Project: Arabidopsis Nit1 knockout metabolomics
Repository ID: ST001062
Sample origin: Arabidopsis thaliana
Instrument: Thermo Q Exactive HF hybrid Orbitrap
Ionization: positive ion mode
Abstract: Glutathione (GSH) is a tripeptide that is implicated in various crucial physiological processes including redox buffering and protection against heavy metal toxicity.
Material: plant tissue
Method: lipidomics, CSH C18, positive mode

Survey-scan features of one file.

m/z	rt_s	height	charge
216.9230	761	2.3e6	-
218.9202	761	9.5e5	-
129.1025	761	8.1e5	-
410.8568	761	5.0e5	-
342.8694	761	4.5e5	-
284.9108	761	4.0e5	-
247.1670	762	2.7e6	1
420.8856	762	1.1e6	-
352.8980	762	1.0e6	-
294.9395	762	1.0e6	-
488.8733	762	7.6e5	-
556.8611	762	6.1e5	-
429.2410	762	5.8e5	-
178.0954	762	4.3e5	-
412.8537	762	3.6e5	-
354.8948	762	3.4e5	-
871.5747	762	2.5e6	-
362.9270	762	2.2e6	-
430.9145	762	2.0e6	-
317.1155	762	1.8e6	1
769.4879	762	1.7e6	-
498.9020	762	1.1e6	-
158.9643	762	8.4e5	-
242.1211	763	2.2e6	1
187.0578	763	1.7e6	1
258.0980	763	1.5e6	-
420.9689	763	5.3e5	-
488.9561	763	4.5e5	-
214.0343	763	3.5e5	-
300.1451	763	2.9e6	-
128.9536	763	1.3e6	-
198.9569	763	1.1e6	-
284.9939	763	1.1e6	-
200.0741	763	1.1e6	1
146.1655	763	8.3e5	-
218.1212	763	3.8e5	-
160.1810	763	3.6e5	-
164.9208	764	1.0e6	-
128.9538	764	2.1e6	-
264.9287	764	6.6e5	-
252.0460	765	6.2e5	-
258.1502	765	5.4e5	-
400.9036	765	3.2e5	-
362.9269	765	1.1e6	-
294.9395	765	5.8e5	-
352.8980	765	4.8e5	-
295.9569	766	3.2e5	-
356.9100	768	4.9e5	-
